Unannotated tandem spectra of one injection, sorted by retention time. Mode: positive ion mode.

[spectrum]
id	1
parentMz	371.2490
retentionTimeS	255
peak_mz | norm. int. (%)
--- | ---
81.034 | 24
109.103 | 30
271.076 | 28
278.220 | 23
289.072 | 32
291.119 | 22
294.155 | 28
299.157 | 20
301.176 | 30
311.086 | 22
329.081 | 18
329.143 | 21
331.134 | 44
331.158 | 20
332.143 | 21
333.165 | 83
333.192 | 30
335.177 | 58
352.179 | 19
352.264 | 28
353.188 | 100
355.092 | 58

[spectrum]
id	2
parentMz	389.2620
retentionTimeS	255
peak_mz | norm. int. (%)
--- | ---
96.041 | 5
233.117 | 5
251.038 | 5
301.169 | 4
319.184 | 6
331.185 | 5
333.160 | 6
337.192 | 12
339.196 | 7
347.130 | 17
347.174 | 9
348.145 | 5
349.146 | 100
350.149 | 23
351.078 | 4
351.167 | 20
351.187 | 7
357.204 | 7
372.308 | 20
373.303 | 5
375.212 | 10
389.262 | 14

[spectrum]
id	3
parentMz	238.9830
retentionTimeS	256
peak_mz | norm. int. (%)
--- | ---
141.942 | 50
155.087 | 34
159.109 | 29
162.987 | 31
181.072 | 38
185.013 | 48
197.077 | 94
197.931 | 100
198.068 | 56
198.936 | 31
199.058 | 42
199.099 | 46
199.145 | 48
201.034 | 54
211.077 | 76
211.092 | 48
213.115 | 53
215.085 | 38
221.132 | 32
222.129 | 32
222.160 | 59
225.121 | 43

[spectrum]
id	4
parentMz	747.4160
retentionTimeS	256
peak_mz | norm. int. (%)
--- | ---
222.076 | 14
229.135 | 22
269.097 | 29
305.096 | 23
323.094 | 16
323.181 | 50
337.171 | 14
341.115 | 15
351.181 | 13
353.193 | 17
357.108 | 16
375.175 | 22
385.176 | 100
401.151 | 32
402.162 | 21
475.050 | 14
489.319 | 16
493.205 | 20
495.162 | 14
512.189 | 19
575.232 | 14
585.248 | 29

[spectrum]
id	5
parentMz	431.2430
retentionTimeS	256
peak_mz | norm. int. (%)
--- | ---
136.062 | 73
149.130 | 10
170.997 | 11
199.149 | 9
227.034 | 30
231.035 | 8
259.203 | 9
267.064 | 34
269.175 | 21
343.103 | 11
349.145 | 100
353.171 | 11
353.184 | 17
354.176 | 14
367.151 | 17
371.184 | 12
372.166 | 9
385.171 | 12
391.203 | 8
402.179 | 14
412.158 | 12
417.165 | 15

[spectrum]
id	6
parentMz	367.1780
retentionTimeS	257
peak_mz | norm. int. (%)
--- | ---
91.057 | 19
133.100 | 21
147.118 | 19
275.199 | 30
277.208 | 18
277.222 | 26
327.087 | 28
335.173 | 26
335.194 | 17
349.077 | 29
349.192 | 30
349.241 | 23
351.094 | 22
351.169 | 26
352.176 | 21
353.187 | 100

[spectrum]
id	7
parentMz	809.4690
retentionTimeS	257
peak_mz | norm. int. (%)
--- | ---
177.053 | 7
203.062 | 7
323.094 | 7
351.125 | 7
461.106 | 6
498.103 | 14
515.161 | 7
525.114 | 7
556.191 | 8
577.269 | 9
591.224 | 42
615.317 | 7
621.270 | 19
622.273 | 7
623.175 | 12
769.206 | 11
773.194 | 9
777.344 | 100
778.349 | 37
779.341 | 7
779.373 | 10
793.237 | 6

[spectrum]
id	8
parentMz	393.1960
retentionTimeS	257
peak_mz | norm. int. (%)
--- | ---
177.052 | 10
189.127 | 13
232.137 | 12
267.114 | 16
291.212 | 14
319.186 | 15
323.174 | 9
335.179 | 19
336.213 | 13
337.065 | 21
337.192 | 26
338.193 | 12
351.167 | 19
352.169 | 11
353.188 | 100
354.194 | 10
357.195 | 10
364.178 | 10
365.188 | 13
375.198 | 14
377.182 | 10
377.282 | 12

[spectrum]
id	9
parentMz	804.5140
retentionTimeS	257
peak_mz | norm. int. (%)
--- | ---
125.095 | 26
155.110 | 32
227.128 | 93
245.141 | 38
268.058 | 28
298.128 | 38
339.202 | 34
373.187 | 25
391.109 | 31
399.145 | 42
399.232 | 90
401.158 | 68
403.158 | 25
459.115 | 33
462.120 | 27
517.117 | 24
525.248 | 37
543.282 | 100
544.293 | 30
595.218 | 26
598.221 | 38
677.163 | 29

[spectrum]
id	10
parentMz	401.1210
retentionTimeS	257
peak_mz | norm. int. (%)
--- | ---
159.162 | 10
188.125 | 15
272.063 | 11
299.158 | 10
303.200 | 10
317.169 | 14
319.152 | 13
319.195 | 11
328.113 | 20
345.160 | 14
345.176 | 9
356.280 | 10
361.160 | 15
362.195 | 11
363.126 | 10
363.176 | 100
364.178 | 29
366.267 | 14
369.133 | 15
384.282 | 38
385.088 | 11
386.239 | 11

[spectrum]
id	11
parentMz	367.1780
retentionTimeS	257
peak_mz | norm. int. (%)
--- | ---
102.054 | 48
157.072 | 48
173.126 | 49
195.098 | 40
220.008 | 29
231.152 | 39
246.189 | 50
273.196 | 28
275.178 | 31
277.214 | 76
295.232 | 30
303.179 | 29
325.054 | 32
326.107 | 31
327.075 | 58
333.158 | 58
349.068 | 76
349.195 | 100
351.088 | 66
351.126 | 37
351.179 | 70
353.193 | 51

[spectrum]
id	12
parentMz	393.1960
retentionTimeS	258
peak_mz | norm. int. (%)
--- | ---
144.114 | 20
222.107 | 18
250.989 | 64
275.112 | 19
287.167 | 25
317.176 | 17
319.184 | 34
333.046 | 28
333.160 | 45
337.192 | 100
338.197 | 21
351.142 | 22
351.172 | 22
352.155 | 18
353.220 | 28
354.091 | 19
355.099 | 16
357.202 | 45
375.207 | 49
375.221 | 22
376.282 | 40
377.278 | 17

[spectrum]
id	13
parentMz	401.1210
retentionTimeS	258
peak_mz | norm. int. (%)
--- | ---
167.071 | 19
255.069 | 14
294.731 | 14
295.179 | 15
321.029 | 16
327.197 | 14
343.147 | 31
345.112 | 14
345.163 | 32
357.129 | 21
361.144 | 15
363.135 | 17
363.175 | 100
365.155 | 15
370.145 | 15
382.141 | 63
382.264 | 16
382.337 | 20
383.134 | 14
384.233 | 14
384.276 | 46
385.195 | 18

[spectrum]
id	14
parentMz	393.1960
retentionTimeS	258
peak_mz | norm. int. (%)
--- | ---
146.109 | 22
215.180 | 18
232.134 | 19
233.108 | 17
240.155 | 20
299.156 | 20
309.009 | 24
310.008 | 18
312.023 | 23
337.180 | 23
337.200 | 26
343.220 | 18
351.158 | 100
351.180 | 35
352.152 | 21
352.179 | 18
352.991 | 31
353.051 | 19
353.187 | 30
375.197 | 53
375.217 | 34
376.226 | 20

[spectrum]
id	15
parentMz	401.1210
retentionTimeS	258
peak_mz | norm. int. (%)
--- | ---
156.088 | 13
188.126 | 9
293.094 | 10
299.160 | 11
316.191 | 8
317.168 | 13
338.267 | 8
345.166 | 29
346.176 | 8
361.166 | 9
363.122 | 14
363.176 | 100
369.075 | 16
370.138 | 10
374.143 | 8
382.132 | 9
383.183 | 18
384.255 | 11
384.275 | 19
385.283 | 9
386.223 | 10
387.248 | 8

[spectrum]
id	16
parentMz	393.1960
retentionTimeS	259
peak_mz | norm. int. (%)
--- | ---
161.126 | 25
173.062 | 45
189.154 | 39
309.012 | 80
312.013 | 37
334.017 | 37
337.192 | 45
351.159 | 53
351.179 | 70
351.212 | 39
352.173 | 33
352.999 | 100
353.041 | 58
353.097 | 29
353.186 | 34
354.050 | 33
375.206 | 37
375.237 | 31
376.219 | 33
377.210 | 28
378.224 | 34
379.167 | 26

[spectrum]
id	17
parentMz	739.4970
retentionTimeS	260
peak_mz | norm. int. (%)
--- | ---
85.030 | 10
107.085 | 8
143.083 | 9
147.117 | 11
157.104 | 11
171.118 | 8
197.131 | 10
253.195 | 100
254.186 | 9
254.203 | 25
271.204 | 25
272.211 | 9
365.143 | 8
395.284 | 9
395.303 | 10
403.152 | 10
579.317 | 29
580.320 | 15
663.373 | 31
664.372 | 8
721.413 | 83
722.414 | 36

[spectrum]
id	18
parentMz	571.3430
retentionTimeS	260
peak_mz | norm. int. (%)
--- | ---
81.070 | 4
123.116 | 9
145.050 | 2
202.107 | 22
284.185 | 3
324.217 | 18
325.220 | 3
331.185 | 5
371.218 | 100
372.221 | 23
373.221 | 3
397.237 | 4
453.375 | 2
524.323 | 4
552.479 | 4
556.198 | 3

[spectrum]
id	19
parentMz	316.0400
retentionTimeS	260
peak_mz | norm. int. (%)
--- | ---
147.122 | 53
161.102 | 56
204.030 | 48
236.113 | 93
237.055 | 92
237.081 | 74
237.105 | 43
260.087 | 49
275.074 | 96
276.043 | 53
276.081 | 44
277.069 | 53
277.091 | 59
278.061 | 51
279.077 | 56
284.057 | 52
297.070 | 47
297.270 | 55
298.270 | 81
299.108 | 53
300.051 | 100
301.059 | 56

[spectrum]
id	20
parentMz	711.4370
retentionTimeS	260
peak_mz | norm. int. (%)
--- | ---
227.036 | 40
228.040 | 9
241.053 | 15
267.068 | 57
268.067 | 16
339.210 | 12
347.128 | 75
348.135 | 14
365.139 | 32
366.146 | 20
367.176 | 13
383.151 | 58
383.171 | 15
384.151 | 8
384.173 | 9
385.147 | 10
385.187 | 100
386.184 | 17
387.185 | 12
403.100 | 19
404.100 | 28
405.108 | 15

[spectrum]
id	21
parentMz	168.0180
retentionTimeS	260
peak_mz | norm. int. (%)
--- | ---
96.958 | 9
112.951 | 7
115.053 | 13
127.055 | 100
127.172 | 7
128.052 | 10
128.060 | 29
128.951 | 13
129.069 | 8
130.008 | 33
143.083 | 7
145.067 | 31
153.073 | 9
166.070 | 16

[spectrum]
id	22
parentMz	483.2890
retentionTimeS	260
peak_mz | norm. int. (%)
--- | ---
135.086 | 2
184.170 | 4
189.052 | 3
216.094 | 2
287.111 | 1
339.240 | 3
351.081 | 2
354.254 | 2
384.166 | 1
403.236 | 1
403.283 | 2
421.289 | 12
422.302 | 3
423.300 | 2
424.160 | 2
443.125 | 1
465.246 | 2
465.282 | 8
466.279 | 5
467.259 | 1
468.139 | 1
483.294 | 100

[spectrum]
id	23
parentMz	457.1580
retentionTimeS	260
peak_mz | norm. int. (%)
--- | ---
245.155 | 4
285.095 | 17
311.102 | 4
329.117 | 4
354.131 | 5
366.129 | 4
385.141 | 4
385.157 | 7
411.162 | 100
412.169 | 24
413.168 | 6
420.237 | 4

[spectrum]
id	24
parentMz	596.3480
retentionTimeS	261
peak_mz | norm. int. (%)
--- | ---
86.099 | 12
127.046 | 5
170.154 | 9
184.074 | 100
184.176 | 12
200.165 | 5
289.031 | 5
317.066 | 9
440.372 | 6
440.394 | 9
457.167 | 5
482.403 | 9
560.474 | 5
562.458 | 6
563.261 | 5
578.449 | 11
578.474 | 12
578.504 | 6
580.441 | 9
580.472 | 21
581.478 | 8
582.479 | 5

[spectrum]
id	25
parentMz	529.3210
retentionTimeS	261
peak_mz | norm. int. (%)
--- | ---
102.092 | 25
111.084 | 2
123.119 | 4
128.104 | 2
146.108 | 3
265.191 | 3
284.130 | 4
307.092 | 3
360.200 | 3
369.118 | 2
377.089 | 8
438.118 | 4
461.118 | 3
467.126 | 3
482.325 | 4
484.290 | 3
491.150 | 6
491.171 | 3
499.125 | 5
511.281 | 2
512.270 | 4
529.314 | 100

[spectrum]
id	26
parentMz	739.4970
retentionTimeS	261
peak_mz | norm. int. (%)
--- | ---
228.041 | 19
235.148 | 26
253.192 | 38
283.116 | 27
283.175 | 30
324.921 | 38
375.168 | 38
377.219 | 23
385.188 | 80
393.181 | 40
396.162 | 100
397.052 | 20
397.169 | 19
399.291 | 18
401.159 | 45
403.174 | 40
434.127 | 24
487.166 | 21
487.690 | 50
705.411 | 18
723.393 | 66
724.352 | 21

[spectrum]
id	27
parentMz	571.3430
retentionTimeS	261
peak_mz | norm. int. (%)
--- | ---
147.044 | 24
160.030 | 17
183.072 | 22
189.059 | 11
202.108 | 100
241.057 | 29
241.099 | 19
248.124 | 11
303.211 | 14
308.220 | 14
324.220 | 20
327.080 | 13
339.194 | 16
339.214 | 41
351.857 | 18
355.185 | 19
371.214 | 90
372.220 | 24
463.106 | 17
552.481 | 23
553.476 | 26
554.448 | 16

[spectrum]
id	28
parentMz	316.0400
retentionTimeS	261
peak_mz | norm. int. (%)
--- | ---
107.082 | 12
152.036 | 11
195.110 | 6
203.068 | 7
210.016 | 6
216.070 | 7
220.163 | 6
234.030 | 6
237.064 | 7
240.033 | 11
260.027 | 7
280.262 | 27
281.274 | 6
284.098 | 14
287.074 | 6
293.067 | 7
298.275 | 100
299.111 | 6
299.279 | 11
300.210 | 7
301.222 | 14
302.243 | 7

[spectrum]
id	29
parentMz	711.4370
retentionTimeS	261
peak_mz | norm. int. (%)
--- | ---
196.056 | 8
228.043 | 6
267.071 | 20
301.199 | 10
307.100 | 4
347.137 | 11
365.141 | 14
367.141 | 5
369.213 | 5
371.203 | 5
383.152 | 6
384.155 | 7
385.153 | 13
385.190 | 100
386.169 | 5
386.189 | 20
387.169 | 10
387.197 | 5
498.250 | 5
546.274 | 7
694.253 | 6
711.427 | 10

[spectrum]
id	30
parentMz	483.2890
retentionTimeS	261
peak_mz | norm. int. (%)
--- | ---
125.096 | 40
133.105 | 36
263.167 | 24
267.091 | 31
288.113 | 47
295.211 | 30
305.256 | 27
349.108 | 40
361.176 | 28
379.085 | 44
399.142 | 23
414.075 | 24
421.289 | 28
437.097 | 37
439.228 | 38
441.112 | 33
465.213 | 30
465.237 | 31
465.289 | 88
466.278 | 37
467.234 | 26
483.289 | 100

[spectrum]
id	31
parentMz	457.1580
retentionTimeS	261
peak_mz | norm. int. (%)
--- | ---
135.030 | 11
151.037 | 15
243.107 | 11
285.096 | 34
310.169 | 13
311.113 | 21
321.995 | 11
349.144 | 49
361.103 | 11
411.163 | 100
411.233 | 13
412.234 | 19
413.159 | 14
414.182 | 11
415.214 | 19
416.238 | 21
417.158 | 13
422.281 | 12
439.234 | 22
441.135 | 28
441.274 | 29
442.187 | 12

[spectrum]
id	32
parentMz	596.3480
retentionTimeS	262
peak_mz | norm. int. (%)
--- | ---
171.161 | 47
184.075 | 94
184.174 | 85
203.069 | 100
289.041 | 47
335.110 | 90
367.051 | 31
367.175 | 37
385.077 | 35
412.325 | 32
421.013 | 35
443.166 | 57
453.145 | 66
459.551 | 48
482.390 | 46
556.098 | 45
562.457 | 70
579.483 | 68
580.315 | 32
581.147 | 31
581.263 | 45
581.470 | 52

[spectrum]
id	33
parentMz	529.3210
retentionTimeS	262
peak_mz | norm. int. (%)
--- | ---
102.091 | 15
123.116 | 8
137.051 | 20
147.044 | 7
198.064 | 7
199.004 | 10
293.082 | 9
295.100 | 9
331.082 | 66
332.068 | 22
332.085 | 100
333.079 | 13
334.086 | 8
339.221 | 8
349.152 | 7
351.160 | 17
353.087 | 20
366.722 | 10
498.155 | 8
513.155 | 7
513.289 | 8
529.313 | 43

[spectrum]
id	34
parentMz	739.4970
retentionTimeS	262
peak_mz | norm. int. (%)
--- | ---
157.100 | 24
168.995 | 15
227.042 | 31
253.192 | 22
267.071 | 25
268.075 | 16
271.209 | 27
277.079 | 17
283.235 | 16
307.102 | 27
347.127 | 15
351.158 | 16
351.171 | 15
365.145 | 23
369.248 | 19
385.180 | 100
385.438 | 18
386.180 | 19
387.184 | 15
428.056 | 16
577.380 | 38
578.379 | 43

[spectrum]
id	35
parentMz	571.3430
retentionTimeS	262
peak_mz | norm. int. (%)
--- | ---
145.052 | 29
147.049 | 22
151.009 | 18
171.162 | 17
177.055 | 42
202.110 | 100
344.090 | 17
404.164 | 20
412.360 | 24
413.321 | 17
452.384 | 20
478.064 | 21
483.246 | 22
509.105 | 19
511.191 | 22
522.113 | 42
534.461 | 28
536.370 | 17
552.475 | 32
553.472 | 25
555.453 | 56
571.339 | 91

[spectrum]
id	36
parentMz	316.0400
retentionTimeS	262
peak_mz | norm. int. (%)
--- | ---
150.070 | 37
162.052 | 34
211.023 | 28
237.060 | 30
241.108 | 33
247.032 | 32
262.081 | 50
274.090 | 34
274.215 | 34
275.070 | 41
277.108 | 39
278.104 | 38
279.067 | 44
279.089 | 39
280.263 | 42
297.261 | 29
298.221 | 30
298.272 | 93
299.277 | 34
301.130 | 28
301.227 | 100

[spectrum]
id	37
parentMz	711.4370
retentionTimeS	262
peak_mz | norm. int. (%)
--- | ---
151.041 | 20
203.076 | 19
213.043 | 18
268.075 | 29
269.060 | 20
307.092 | 21
307.109 | 27
327.111 | 22
339.214 | 52
345.116 | 31
347.132 | 58
356.231 | 42
383.141 | 55
383.168 | 21
384.152 | 26
385.138 | 19
385.155 | 38
385.185 | 100
386.193 | 32
387.183 | 44
541.267 | 27
658.421 | 19

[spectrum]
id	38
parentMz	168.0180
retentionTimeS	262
peak_mz | norm. int. (%)
--- | ---
78.997 | 10
84.960 | 9
86.018 | 9
88.983 | 11
96.959 | 8
96.968 | 17
115.056 | 92
127.054 | 77
128.062 | 14
128.951 | 31
130.010 | 100
131.051 | 10
139.065 | 9
140.050 | 10
141.073 | 18
143.050 | 52
143.071 | 16
143.145 | 13
145.068 | 12
146.069 | 9
153.077 | 30
153.100 | 8

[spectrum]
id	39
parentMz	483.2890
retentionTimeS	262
peak_mz | norm. int. (%)
--- | ---
104.108 | 17
159.076 | 17
177.052 | 33
179.137 | 10
184.168 | 19
189.078 | 10
212.005 | 11
227.012 | 20
229.007 | 12
299.184 | 17
300.172 | 28
332.132 | 20
333.978 | 10
353.189 | 10
384.239 | 11
397.116 | 12
406.119 | 23
421.289 | 15
422.116 | 13
463.144 | 22
468.239 | 13
483.293 | 100

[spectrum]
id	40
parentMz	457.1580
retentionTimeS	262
peak_mz | norm. int. (%)
--- | ---
115.013 | 33
137.068 | 37
149.091 | 36
165.081 | 37
165.098 | 50
205.115 | 54
232.179 | 36
255.066 | 34
271.015 | 74
311.113 | 31
318.120 | 35
343.029 | 45
349.154 | 49
352.095 | 60
362.014 | 49
363.213 | 36
386.064 | 60
402.234 | 32
410.325 | 43
411.163 | 100
413.201 | 67
415.135 | 41

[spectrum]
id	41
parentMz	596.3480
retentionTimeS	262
peak_mz | norm. int. (%)
--- | ---
60.079 | 14
136.066 | 12
151.042 | 13
155.070 | 12
173.067 | 12
181.025 | 13
184.074 | 100
185.075 | 13
201.058 | 17
203.073 | 23
286.117 | 11
338.227 | 14
393.166 | 15
406.122 | 11
443.082 | 11
508.421 | 31
561.339 | 18
562.459 | 17
578.456 | 49
580.475 | 35
581.467 | 13
596.349 | 14

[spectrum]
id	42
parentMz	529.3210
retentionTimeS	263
peak_mz | norm. int. (%)
--- | ---
316.056 | 3
331.082 | 64
332.086 | 100
333.088 | 19
334.085 | 2
529.320 | 6

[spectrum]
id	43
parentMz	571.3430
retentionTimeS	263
peak_mz | norm. int. (%)
--- | ---
159.120 | 56
177.049 | 69
177.066 | 64
197.025 | 78
200.170 | 58
202.105 | 60
221.088 | 56
271.091 | 84
275.082 | 61
309.112 | 100
312.945 | 69
333.159 | 76
351.169 | 84
368.075 | 86
373.150 | 57
376.099 | 62
417.132 | 51
452.395 | 55
501.245 | 53
533.145 | 55
535.437 | 52
571.350 | 95

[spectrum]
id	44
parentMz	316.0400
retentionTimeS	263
peak_mz | norm. int. (%)
--- | ---
137.060 | 35
173.098 | 52
175.107 | 42
219.008 | 36
227.045 | 34
230.039 | 42
231.046 | 44
231.993 | 46
232.061 | 43
233.038 | 42
233.896 | 50
237.114 | 39
239.091 | 73
246.907 | 40
275.035 | 34
276.060 | 100
276.135 | 44
277.077 | 41
277.111 | 41
286.074 | 95
297.263 | 48
298.272 | 41

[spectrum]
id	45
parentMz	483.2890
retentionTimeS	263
peak_mz | norm. int. (%)
--- | ---
123.118 | 19
145.025 | 12
170.127 | 17
177.053 | 12
188.148 | 10
195.187 | 14
267.062 | 10
291.189 | 27
316.175 | 100
349.364 | 14
379.186 | 11
387.140 | 11
396.171 | 10
421.196 | 28
438.284 | 67
439.286 | 17
443.242 | 10
448.289 | 11
453.304 | 14
465.269 | 10
467.175 | 10
477.843 | 17

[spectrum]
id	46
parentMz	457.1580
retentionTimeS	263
peak_mz | norm. int. (%)
--- | ---
94.077 | 22
142.118 | 32
147.043 | 37
165.091 | 25
202.996 | 23
210.022 | 23
217.190 | 22
239.090 | 24
285.091 | 61
319.197 | 23
365.175 | 32
382.153 | 21
387.237 | 23
401.227 | 41
411.164 | 68
418.189 | 26
423.248 | 100
425.136 | 24
440.294 | 31
441.262 | 100
442.259 | 40
443.173 | 44

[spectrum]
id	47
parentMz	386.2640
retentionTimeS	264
peak_mz | norm. int. (%)
--- | ---
227.035 | 7
244.154 | 6
322.272 | 8
339.212 | 68
340.216 | 17
340.284 | 25
346.046 | 6
347.118 | 12
347.135 | 22
349.151 | 13
350.258 | 7
350.272 | 11
351.162 | 45
352.157 | 6
367.154 | 12
367.178 | 8
368.282 | 69
369.174 | 100
369.274 | 11
369.291 | 9
370.176 | 23
371.183 | 7

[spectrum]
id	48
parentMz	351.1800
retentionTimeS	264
peak_mz | norm. int. (%)
--- | ---
133.110 | 23
151.038 | 22
185.130 | 23
240.068 | 23
275.070 | 48
281.134 | 37
282.162 | 26
291.091 | 27
292.076 | 31
293.082 | 23
309.075 | 23
321.067 | 42
321.116 | 22
323.086 | 36
333.164 | 43
333.202 | 39
335.189 | 26
336.057 | 28
336.088 | 100
337.091 | 22
337.194 | 39
337.222 | 59

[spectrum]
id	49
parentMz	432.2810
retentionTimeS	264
peak_mz | norm. int. (%)
--- | ---
136.063 | 17
171.116 | 7
303.191 | 13
349.154 | 7
349.194 | 20
351.160 | 17
352.172 | 7
371.150 | 7
377.187 | 8
386.151 | 10
387.151 | 38
388.175 | 24
389.148 | 48
389.171 | 58
390.177 | 62
390.200 | 7
391.178 | 100
392.161 | 8
392.188 | 12
393.157 | 14
393.181 | 14
393.297 | 9

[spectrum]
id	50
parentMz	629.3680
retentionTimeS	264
peak_mz | norm. int. (%)
--- | ---
147.117 | 16
165.056 | 24
170.158 | 31
202.101 | 19
260.117 | 29
280.160 | 17
324.215 | 16
339.208 | 27
371.214 | 100
372.218 | 47
415.246 | 37
433.194 | 16
511.428 | 25
557.118 | 19
581.089 | 29
590.061 | 19
592.505 | 51
593.156 | 22
610.512 | 84
611.192 | 42
611.514 | 38
612.261 | 31

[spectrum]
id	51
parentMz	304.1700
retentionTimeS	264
peak_mz | norm. int. (%)
--- | ---
119.032 | 6
122.061 | 8
136.062 | 100
137.058 | 5
137.066 | 5
162.061 | 8
191.041 | 5
191.108 | 5
224.049 | 9
224.126 | 5
245.082 | 6
259.173 | 4
260.092 | 4
260.188 | 10
263.079 | 4
265.072 | 5
267.073 | 5
276.721 | 4
287.084 | 7
289.046 | 8
289.185 | 9
293.043 | 6

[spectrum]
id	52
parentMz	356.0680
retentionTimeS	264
peak_mz | norm. int. (%)
--- | ---
303.188 | 6
321.201 | 5
337.224 | 2
339.212 | 100
340.215 | 15

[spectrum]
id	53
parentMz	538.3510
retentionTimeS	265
peak_mz | norm. int. (%)
--- | ---
232.130 | 7
298.204 | 11
325.147 | 11
338.233 | 100
339.239 | 13
373.153 | 7
377.228 | 28
397.137 | 9
410.259 | 25
438.210 | 10
438.232 | 19
439.226 | 13
446.252 | 9
461.189 | 7
462.084 | 6
475.143 | 7
477.102 | 36
477.289 | 15
478.232 | 11
495.107 | 7
521.277 | 22
522.283 | 14

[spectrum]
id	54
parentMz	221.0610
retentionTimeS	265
peak_mz | norm. int. (%)
--- | ---
95.082 | 11
95.975 | 8
96.962 | 28
96.975 | 10
97.968 | 100
116.985 | 11
137.988 | 12
140.962 | 13
141.959 | 10
143.101 | 10
147.040 | 11
147.114 | 9
157.099 | 15
160.921 | 17
175.116 | 16
181.037 | 12
193.046 | 10
193.128 | 12
203.036 | 14
203.116 | 23
219.028 | 17
221.057 | 11

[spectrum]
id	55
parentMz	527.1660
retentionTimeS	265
peak_mz | norm. int. (%)
--- | ---
307.103 | 11
321.193 | 10
325.102 | 15
327.966 | 12
331.080 | 100
332.079 | 12
339.208 | 54
340.217 | 12
363.245 | 13
364.254 | 32
365.260 | 14
383.153 | 25
403.135 | 10
446.308 | 14
463.299 | 14
464.304 | 46
488.106 | 15
507.291 | 39
508.270 | 13
508.300 | 77
509.298 | 19
525.308 | 34

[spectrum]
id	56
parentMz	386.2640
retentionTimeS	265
peak_mz | norm. int. (%)
--- | ---
333.152 | 4
339.212 | 38
340.215 | 10
349.149 | 5
351.163 | 30
352.164 | 6
367.161 | 20
368.169 | 7
369.173 | 100
370.176 | 19
371.173 | 3

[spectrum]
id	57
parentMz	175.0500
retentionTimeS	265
peak_mz | norm. int. (%)
--- | ---
72.990 | 13
94.963 | 15
96.960 | 100
104.057 | 23
105.072 | 14
107.085 | 10
108.051 | 17
114.970 | 11
117.034 | 55
122.073 | 18
128.058 | 12
133.107 | 22
137.992 | 41
145.026 | 27
145.034 | 28
146.067 | 10
146.112 | 16
147.044 | 12
149.060 | 10
158.075 | 21
160.052 | 16
161.059 | 27

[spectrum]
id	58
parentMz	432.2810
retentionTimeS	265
peak_mz | norm. int. (%)
--- | ---
136.063 | 22
227.062 | 2
303.192 | 3
349.192 | 6
350.163 | 4
350.201 | 3
351.162 | 19
371.154 | 4
385.149 | 3
386.146 | 4
386.166 | 6
387.146 | 33
387.164 | 12
387.186 | 3
388.166 | 29
388.190 | 10
389.162 | 100
390.175 | 58
391.175 | 97
392.179 | 23
393.171 | 18
394.182 | 3

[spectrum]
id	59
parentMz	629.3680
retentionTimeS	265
peak_mz | norm. int. (%)
--- | ---
182.038 | 10
184.170 | 30
203.053 | 19
228.046 | 22
260.113 | 100
368.168 | 8
386.182 | 8
387.178 | 15
470.392 | 47
471.396 | 13
510.426 | 88
511.432 | 36
512.431 | 9
592.505 | 42
593.178 | 18
593.487 | 14
593.512 | 11
610.511 | 80
611.199 | 35
611.516 | 29
612.187 | 11
613.197 | 8

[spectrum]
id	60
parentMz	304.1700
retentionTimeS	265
peak_mz | norm. int. (%)
--- | ---
119.038 | 4
136.063 | 100
137.063 | 5
151.026 | 4
177.057 | 8
195.994 | 4
205.083 | 4
218.083 | 4
224.048 | 5
230.125 | 5
247.087 | 7
247.114 | 7
248.133 | 4
259.060 | 8
260.183 | 13
265.046 | 5
275.047 | 4
286.152 | 9
287.169 | 5
288.088 | 4
289.047 | 12
292.064 | 4

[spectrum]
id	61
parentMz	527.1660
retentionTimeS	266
peak_mz | norm. int. (%)
--- | ---
161.069 | 8
262.132 | 8
283.057 | 8
293.076 | 8
299.154 | 10
308.268 | 13
321.194 | 14
331.080 | 92
339.213 | 100
357.223 | 16
363.256 | 11
364.257 | 13
379.133 | 22
416.228 | 9
463.303 | 11
464.309 | 31
465.323 | 13
484.295 | 9
499.305 | 9
508.295 | 44
509.302 | 33
525.287 | 33

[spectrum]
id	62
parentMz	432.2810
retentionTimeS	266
peak_mz | norm. int. (%)
--- | ---
119.036 | 4
136.062 | 100
137.072 | 4
138.058 | 3
163.072 | 4
303.187 | 5
349.194 | 7
351.156 | 9
351.175 | 8
385.153 | 4
386.160 | 6
387.155 | 26
388.164 | 26
389.164 | 68
390.155 | 5
390.184 | 30
391.176 | 66
392.172 | 9
392.197 | 5
393.147 | 3
393.173 | 8
393.194 | 3

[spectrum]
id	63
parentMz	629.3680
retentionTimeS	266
peak_mz | norm. int. (%)
--- | ---
182.039 | 15
184.169 | 38
214.065 | 21
228.046 | 67
260.115 | 86
369.175 | 45
369.189 | 18
386.174 | 68
387.168 | 70
387.189 | 69
388.184 | 20
389.174 | 27
470.396 | 58
471.397 | 33
510.429 | 78
511.431 | 40
592.509 | 89
593.509 | 40
610.517 | 100
611.188 | 28
611.522 | 60
612.525 | 17

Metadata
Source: Lecanicillium psalliotae
Acquired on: Xevo TQ MS
Strain: H35
Medium: oats
Dataset: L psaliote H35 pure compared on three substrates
